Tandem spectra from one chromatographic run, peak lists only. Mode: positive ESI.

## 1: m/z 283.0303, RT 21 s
Intense:
268.9782
Moderate:
283.0299 / 266.9990 / 70.9419

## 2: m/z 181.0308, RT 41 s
Intense:
176.0769 / 176.0256 / 153.0096 / 134.9991
Moderate:
158.0663 / 158.0150
Faint:
116.9885

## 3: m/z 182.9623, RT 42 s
Intense:
178.0229 / 155.0070
Moderate:
178.0743 / 164.9826 / 162.9938 / 160.0638 / 160.0124 / 154.9075 / 153.0096 / 136.9965 / 134.9990
Faint:
176.0256 / 172.9778 / 169.8947 / 160.0550 / 154.0107 / 126.0527 / 118.9865

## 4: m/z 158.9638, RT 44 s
Intense:
90.9772
Moderate:
136.0011
Faint:
117.9906

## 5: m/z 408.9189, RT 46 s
Intense:
164.9206 / 160.0970
Moderate:
394.1853 / 391.1022 / 351.0182 / 306.8509 / 303.3476 / 303.3298 / 277.0898 / 220.9220 / 214.1073 / 203.1030 / 196.0971 / 178.1077 / 178.0863 / 165.1026 / 138.0549 / 80.9486

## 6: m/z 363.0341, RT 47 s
Intense:
363.0338
Moderate:
345.0797 / 187.0577
Faint:
348.1540 / 345.1156 / 345.0327 / 340.0616 / 303.3398 / 270.9865 / 217.0685 / 213.0372 / 203.0529 / 201.1233 / 201.0374 / 199.0214 / 198.9748 / 173.0423 / 164.9205

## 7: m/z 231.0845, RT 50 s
Intense:
231.0843
Faint:
225.8076 / 219.0012 / 214.1230 / 213.1245 / 207.9463 / 203.1179 / 203.0716 / 199.1080 / 198.9741 / 187.1037 / 185.0298 / 175.0755 / 173.0300 / 147.0140 / 109.0767 / 61.9617

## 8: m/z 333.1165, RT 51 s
Intense:
333.1145
Moderate:
230.1261
Faint:
318.1052 / 315.0071 / 303.3385 / 303.1194 / 300.0953 / 287.1243 / 274.1161 / 265.0819 / 256.1053 / 255.0974 / 212.1155 / 211.1080 / 197.0924 / 187.0578 / 186.0999 / 80.9484

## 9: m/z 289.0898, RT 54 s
Intense:
289.0899
Faint:
274.1161 / 274.0547 / 272.1287 / 271.1294 / 270.9957 / 257.1134 / 230.1263 / 229.1183 / 229.0688 / 221.8036 / 221.0919 / 212.0524 / 193.0979 / 187.1078 / 142.9485 / 142.9385 / 124.9379

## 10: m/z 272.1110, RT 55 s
Intense:
272.1106
Faint:
254.1007 / 240.0848 / 213.7709 / 164.9214 / 160.8978 / 80.9483

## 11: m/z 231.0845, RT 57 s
Intense:
231.0842
Moderate:
187.1037
Faint:
218.9646 / 218.9521 / 213.1254 / 207.9825 / 207.9463 / 195.0760 / 189.0917 / 188.2164 / 184.9315 / 182.8228 / 175.1116 / 138.0746 / 90.0727 / 71.9419 / 59.9681

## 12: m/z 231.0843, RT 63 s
Intense:
231.0854
Faint:
213.1232 / 213.0661 / 208.0084 / 207.9972 / 203.0820 / 203.0708 / 195.0767 / 185.0963 / 185.0717 / 185.0605 / 172.0972 / 167.0817 / 153.0660 / 136.0395 / 126.0554 / 95.0496 / 70.0660

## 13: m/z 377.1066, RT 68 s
Intense:
377.1049
Moderate:
201.0733
Faint:
359.1626 / 359.1250 / 359.0901 / 345.1143 / 345.0785 / 333.1852 / 331.1274 / 331.0950 / 315.1346 / 303.3407 / 231.0843 / 217.0684 / 202.9399 / 196.0601 / 187.0585 / 154.0500

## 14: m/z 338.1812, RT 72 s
Intense:
338.1800
Moderate:
320.1701 / 306.1548 / 160.0969 / 144.1020
Faint:
320.1500 / 320.1125 / 303.3422 / 302.1602 / 288.1439 / 204.1232 / 174.1123 / 130.0865 / 118.0866 / 88.0763 / 74.0607 / 70.0658 / 58.0659

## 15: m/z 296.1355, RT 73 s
Intense:
296.1348
Faint:
278.1749 / 278.1388 / 278.1235 / 278.1016 / 250.1440 / 248.1138 / 236.1283 / 236.1136 / 222.0985 / 220.0697 / 180.1018 / 132.1017

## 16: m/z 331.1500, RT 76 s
Intense:
331.1490
Moderate:
316.1264
Faint:
313.1381 / 295.1287 / 285.1074 / 281.1123 / 271.1286 / 257.1131 / 256.1053 / 235.1072 / 225.0872 / 221.0915 / 212.0910 / 209.0917 / 194.0808 / 152.0704 / 135.0439 / 134.0599

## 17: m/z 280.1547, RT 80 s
Intense:
280.1535
Faint:
262.1438 / 262.1059 / 262.0705 / 252.0862 / 248.1129 / 248.0909 / 234.1121 / 234.0761 / 230.1028 / 220.1333 / 220.0968 / 218.1178 / 206.1176 / 206.0810 / 192.1019 / 180.1018 / 162.0914

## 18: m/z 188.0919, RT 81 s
Intense:
188.0929
Moderate:
170.0812 / 160.0763 / 128.0709 / 111.0445 / 84.0449 / 60.0451
Faint:
173.0845 / 160.1129 / 146.0819 / 146.0606 / 129.0554 / 126.0552 / 110.0608 / 100.0764 / 85.0294 / 83.0500 / 69.0344

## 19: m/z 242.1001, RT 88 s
Intense:
242.1006
Faint:
224.1648 / 224.1283 / 224.0919 / 214.0865 / 210.0764 / 196.1333 / 196.0972 / 186.0918 / 182.1174 / 182.0814 / 178.1227 / 178.0868 / 171.0751 / 168.1024 / 164.1075 / 164.0706 / 152.0709

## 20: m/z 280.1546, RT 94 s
Intense:
280.1534
Faint:
262.1415 / 262.1064 / 262.0689 / 248.0907 / 236.1268 / 234.1477 / 234.1122 / 234.0750 / 220.1322 / 220.0958 / 218.1167 / 216.1014 / 212.0906 / 209.1276 / 206.1170 / 206.0798 / 70.0657

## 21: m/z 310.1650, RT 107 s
Intense:
310.1640
Faint:
303.3322 / 292.1512 / 292.1148 / 292.0993 / 292.0794 / 278.1017 / 264.1586 / 264.1220 / 264.0857 / 250.1434 / 250.1063 / 246.1115 / 236.1273 / 236.0911 / 218.0804 / 202.1221 / 192.1378

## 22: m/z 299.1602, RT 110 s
Intense:
299.1595
Moderate:
255.0977
Faint:
284.1367 / 283.0303 / 281.1478 / 281.1131 / 281.0509 / 276.1393 / 266.9997 / 253.1189 / 253.0856 / 252.1106 / 245.1388 / 225.1233 / 225.0889 / 224.1158 / 185.0922 / 138.0549

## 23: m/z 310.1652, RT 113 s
Intense:
310.1642
Faint:
292.1900 / 292.1513 / 292.1338 / 292.1161 / 292.0995 / 292.0802 / 274.1070 / 264.1588 / 264.1223 / 264.0858 / 250.1064 / 246.1114 / 220.0964 / 206.0808 / 192.1383 / 192.1014 / 178.0863

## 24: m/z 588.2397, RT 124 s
Intense:
588.2402 / 520.1925 / 347.1448 / 224.0917 / 222.0762
Moderate:
552.2189 / 502.1815 / 488.1659 / 429.1505 / 303.3372 / 238.1074 / 235.1081 / 233.0920 / 210.0761 / 164.0704 / 163.0629
Faint:
242.1024 / 178.0864

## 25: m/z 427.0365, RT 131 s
Intense:
427.0361
Moderate:
271.1288 / 269.1132
Faint:
303.3348 / 300.1312 / 299.1238 / 285.1081 / 283.1290 / 257.0768 / 253.1182 / 251.1027 / 244.0817 / 241.1181 / 239.1023 / 223.0712 / 213.0867 / 212.0551 / 197.0558

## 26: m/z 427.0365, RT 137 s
Intense:
427.0362
Moderate:
271.1288 / 269.1132
Faint:
300.1317 / 299.1237 / 285.1079 / 283.1290 / 257.0773 / 253.1184 / 244.0814 / 241.1180 / 239.1022 / 237.0874 / 223.1080 / 223.0716 / 213.0866 / 212.0554 / 197.0559

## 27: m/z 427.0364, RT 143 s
Intense:
427.0361
Moderate:
271.1289 / 269.1132
Faint:
409.1231 / 303.3354 / 300.1317 / 299.1242 / 285.1082 / 283.1292 / 257.0771 / 253.1188 / 251.1021 / 241.1181 / 239.1023 / 220.1514 / 213.0873 / 212.0804 / 212.0559

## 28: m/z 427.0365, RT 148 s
Intense:
427.0363
Moderate:
271.1288 / 269.1132
Faint:
300.1313 / 299.1239 / 285.1081 / 283.1288 / 253.1183 / 251.1026 / 244.0818 / 241.1189 / 239.1026 / 223.1079 / 223.0713 / 213.0867 / 212.0555 / 209.0921 / 197.0554

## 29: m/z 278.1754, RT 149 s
Intense:
278.1752
Faint:
260.1279 / 260.0916 / 250.1075 / 232.1331 / 232.0965 / 204.1020

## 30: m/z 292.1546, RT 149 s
Intense:
292.1536
Moderate:
274.1436
Faint:
275.1392 / 275.1025 / 274.1800 / 274.1058 / 274.0711 / 264.1233 / 256.1334 / 246.1493 / 246.1123 / 246.0765 / 232.1334 / 232.0972 / 228.1385 / 218.1179 / 214.0868 / 96.0815

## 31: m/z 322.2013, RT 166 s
Intense:
322.2012
Faint:
304.1906 / 304.1542 / 304.1371 / 304.1157 / 304.0993 / 304.0816 / 303.3352 / 299.0620 / 290.1022 / 276.1230 / 276.0859 / 262.1071 / 234.1122 / 219.9712 / 214.0859 / 192.1742 / 123.1044

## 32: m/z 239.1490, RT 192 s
Intense:
221.1286 / 221.0925 / 211.1125 / 211.0747 / 207.0758 / 193.0976 / 183.0801 / 179.0340
Moderate:
222.1118 / 221.1641 / 211.1444 / 211.0601 / 203.1172 / 193.0858 / 179.0811 / 179.0698 / 167.0848 / 155.0853

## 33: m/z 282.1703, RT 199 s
Intense:
282.1695
Faint:
264.1563 / 264.1413 / 264.1223 / 264.0863 / 250.1432 / 246.1311 / 236.1647 / 236.1277 / 236.0913 / 222.1482 / 222.1118 / 222.0760 / 219.9938 / 208.1329 / 208.0968 / 192.1015 / 190.0865

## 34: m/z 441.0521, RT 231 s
Intense:
441.0515 / 283.1286
Moderate:
285.1443
Faint:
314.1474 / 313.1392 / 303.3356 / 299.1232 / 297.1448 / 271.0923 / 268.1060 / 267.1339 / 265.1180 / 258.0970 / 241.1182 / 227.1026 / 226.0708 / 223.1072 / 211.0712

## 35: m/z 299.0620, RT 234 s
Intense:
299.0617
Faint:
283.0305 / 281.1489 / 281.1156 / 281.0807 / 281.0515 / 271.0962 / 267.0889 / 257.0800 / 253.1206 / 253.0857 / 243.1020 / 239.1051 / 239.0707 / 225.0905 / 220.2332 / 211.1118 / 209.0964

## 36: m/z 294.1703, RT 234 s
Intense:
294.1693
Faint:
276.1949 / 276.1592 / 276.1414 / 276.1219 / 276.1052 / 276.0858 / 262.1065 / 258.1121 / 248.1642 / 248.1273 / 248.0917 / 234.1483 / 234.1118 / 234.0752 / 220.0965 / 216.1015 / 176.1067

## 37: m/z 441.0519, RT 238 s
Intense:
441.0516
Moderate:
285.1444 / 283.1288
Faint:
314.1476 / 313.1394 / 299.1240 / 297.1445 / 271.0927 / 267.1333 / 258.0971 / 253.1184 / 239.1024 / 237.1234 / 237.0876 / 227.1028 / 226.0712 / 223.1078 / 211.0712

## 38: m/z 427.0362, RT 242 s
Intense:
427.0360
Moderate:
271.1288 / 269.1131
Faint:
300.1310 / 299.1239 / 285.1078 / 283.1287 / 257.0769 / 254.0894 / 253.1178 / 244.0815 / 241.1181 / 239.1024 / 223.1077 / 223.0713 / 213.0869 / 212.0556 / 197.0559

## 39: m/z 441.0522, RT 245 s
Intense:
441.0516
Moderate:
285.1444 / 283.1288
Faint:
313.1391 / 303.3365 / 299.1238 / 297.1444 / 271.0926 / 267.1340 / 265.1179 / 258.0976 / 253.1182 / 239.1025 / 237.0869 / 227.1026 / 226.0707 / 223.1079 / 211.0713

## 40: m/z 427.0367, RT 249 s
Intense:
427.0362
Moderate:
271.1290 / 269.1131
Faint:
409.1271 / 332.1217 / 303.3472 / 303.3279 / 299.1237 / 285.1083 / 283.1306 / 251.1045 / 244.0831 / 241.1189 / 239.1031 / 237.0875 / 220.9654 / 220.9556 / 212.0548

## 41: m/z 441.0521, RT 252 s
Intense:
441.0518
Moderate:
285.1443 / 283.1288
Faint:
423.1407 / 314.1464 / 313.1396 / 299.1232 / 297.1450 / 271.0935 / 267.1341 / 265.1184 / 258.0974 / 255.1344 / 253.1186 / 237.0875 / 226.0709 / 223.1077 / 211.0714

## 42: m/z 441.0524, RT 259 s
Intense:
441.0516
Moderate:
285.1444 / 283.1289
Faint:
423.1786 / 423.1430 / 314.1474 / 313.1394 / 303.3442 / 299.1246 / 297.1450 / 271.0930 / 258.0974 / 253.1186 / 251.1030 / 227.1034 / 226.0708 / 223.1082 / 211.0713

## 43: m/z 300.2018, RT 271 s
Intense:
268.1179 / 240.1598 / 222.1122
Moderate:
284.0298 / 282.1703 / 282.1484 / 282.1334 / 282.0971 / 272.0916 / 254.1388 / 254.1254 / 240.1231 / 240.1008 / 229.0852 / 226.1440 / 208.0969 / 180.1015 / 148.0759

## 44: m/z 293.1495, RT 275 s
Intense:
293.1486
Moderate:
275.1389
Faint:
275.1036 / 265.1188 / 261.1369 / 261.1233 / 261.0872 / 249.1598 / 249.1230 / 248.1282 / 247.1444 / 247.1093 / 247.0962 / 243.1128 / 233.1290 / 233.0928 / 231.1491 / 229.1333

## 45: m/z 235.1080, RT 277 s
Intense:
235.1071 / 175.0867
Moderate:
217.1332 / 217.0974 / 189.0912 / 158.0601
Faint:
218.0813 / 217.1062 / 217.0861 / 207.1139 / 207.0655 / 199.1808 / 189.0549 / 179.1068 / 161.0960 / 157.0760 / 147.0805 / 130.0654

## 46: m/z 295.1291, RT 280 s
Intense:
295.1278
Moderate:
277.1187 / 235.1075 / 221.0921
Faint:
277.1547 / 267.1009 / 263.1384 / 263.1018 / 251.1392 / 249.1234 / 249.0907 / 219.1123 / 217.0973 / 201.1021 / 177.1023 / 166.0863 / 161.1073 / 120.0810

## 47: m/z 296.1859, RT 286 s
Intense:
296.1855
Faint:
278.1745 / 278.1372 / 278.1205 / 278.1019 / 264.1582 / 264.1200 / 264.0862 / 250.1800 / 250.1432 / 250.1075 / 246.1125 / 236.1282 / 236.0918 / 234.1121 / 232.0968 / 222.1490 / 218.0814

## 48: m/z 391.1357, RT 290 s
Intense:
373.1407
Moderate:
373.1767 / 373.1013 / 363.1176 / 359.1236 / 359.0876 / 347.1606 / 345.1476 / 345.0959 / 331.1317 / 327.1344 / 317.1168 / 313.1186 / 271.0960 / 255.1010 / 239.1069 / 225.0908 / 168.0658

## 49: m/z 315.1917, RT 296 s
Intense:
315.1908
Moderate:
254.1386
Faint:
297.1803 / 287.1969 / 287.1411 / 283.1652 / 283.1085 / 269.1159 / 269.0803 / 255.0994 / 241.0973 / 241.0854 / 236.1282 / 227.1067 / 226.1436 / 222.1123 / 194.1176 / 176.1070

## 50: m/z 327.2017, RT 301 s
Intense:
303.3383
Moderate:
309.1114 / 303.3557 / 295.1284 / 281.1170 / 281.0809 / 267.1346 / 267.1006 / 255.1027 / 253.0863 / 239.1066 / 235.0751 / 227.1066 / 212.0838 / 195.1166 / 181.1012 / 152.9360 / 134.1279

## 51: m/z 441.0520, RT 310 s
Intense:
441.0517
Moderate:
285.1445 / 283.1288
Faint:
314.1477 / 313.1392 / 299.1234 / 297.1447 / 271.0924 / 267.1343 / 258.0967 / 253.1183 / 251.1030 / 241.1186 / 237.1231 / 226.0705 / 223.1074 / 220.0254 / 211.0713

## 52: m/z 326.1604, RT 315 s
Intense:
326.1586
Moderate:
280.1545 / 182.1542
Faint:
311.1555 / 308.1846 / 308.1480 / 308.1138 / 267.1662 / 262.1436 / 252.1588 / 252.1417 / 234.1489 / 203.1068 / 186.0761 / 175.1119 / 140.0707 / 95.0861 / 88.0399

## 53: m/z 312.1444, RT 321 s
Intense:
312.1433
Moderate:
280.1176 / 266.1388 / 207.1016 / 175.0754
Faint:
294.1678 / 294.1330 / 294.0978 / 262.1073 / 238.1434 / 238.1073 / 234.1123 / 206.1176 / 202.0860 / 192.1017 / 179.1067 / 165.0911 / 74.0244

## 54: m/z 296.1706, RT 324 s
Intense:
278.1743 / 278.1378 / 278.1032 / 264.1219 / 246.1120 / 222.1488 / 162.1026
Moderate:
264.1581 / 264.0870 / 250.1438 / 250.1067 / 236.1645 / 236.1271 / 236.0910 / 232.0968 / 222.1125 / 218.1179 / 218.0813

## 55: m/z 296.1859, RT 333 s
Intense:
296.1855
Faint:
278.2112 / 278.1745 / 278.1383 / 278.1022 / 264.1574 / 264.1227 / 264.0869 / 250.1435 / 250.1071 / 246.1125 / 236.1644 / 236.1279 / 236.0913 / 232.0964 / 222.1490 / 218.1175 / 150.0914

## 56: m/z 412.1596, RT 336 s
Intense:
412.1568
Moderate:
394.1468 / 394.1124 / 376.1387 / 366.1546 / 362.1242 / 352.1770 / 352.1385 / 338.1599 / 334.1289 / 320.1136 / 303.3423 / 302.1388 / 218.8723 / 98.0605
Faint:
394.1897 / 306.1345 / 218.8600

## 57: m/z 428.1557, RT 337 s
Intense:
410.1772 / 410.1374 / 350.1227 / 303.3462 / 219.0957
Moderate:
410.2194 / 396.1548 / 392.1351 / 382.1456 / 378.1180 / 318.1339 / 318.0969 / 303.3260 / 203.0711 / 164.1073 / 153.0548 / 152.0710 / 70.0659

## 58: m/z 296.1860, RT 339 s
Intense:
296.1858
Moderate:
264.1232
Faint:
278.1746 / 278.1386 / 278.1023 / 264.1591 / 264.0895 / 250.1440 / 250.1075 / 246.1126 / 236.1647 / 236.1282 / 236.0914 / 232.0969 / 222.1489 / 218.1177 / 204.1021 / 176.1072

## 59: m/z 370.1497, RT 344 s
Intense:
370.1464
Moderate:
352.2116 / 352.1756 / 352.1402 / 352.1012 / 338.1226 / 324.1440 / 320.1133 / 310.1281 / 296.1496 / 292.1178 / 278.1391 / 278.1030 / 274.1078 / 250.1074 / 246.1131 / 232.0976 / 168.1022

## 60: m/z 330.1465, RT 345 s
Intense:
330.1461
Moderate:
312.1355 / 182.1178
Faint:
312.1589 / 303.3315 / 302.1364 / 302.1029 / 298.1080 / 284.1643 / 284.1282 / 284.0897 / 270.1473 / 270.1104 / 270.0766 / 256.0968 / 228.1018 / 219.1521 / 152.1073

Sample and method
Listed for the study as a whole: Synechococcus, environmental samples
MS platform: Orbitrap QExactive HF
Preparation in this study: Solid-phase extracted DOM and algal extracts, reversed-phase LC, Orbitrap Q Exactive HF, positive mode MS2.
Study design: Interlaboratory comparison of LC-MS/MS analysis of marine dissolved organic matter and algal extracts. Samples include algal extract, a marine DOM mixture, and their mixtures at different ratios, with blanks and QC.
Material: marine DOM
Project: DOM Interlab-LCMS 2021 - lab15
Keywords: DOM, Interlab Study
MassIVE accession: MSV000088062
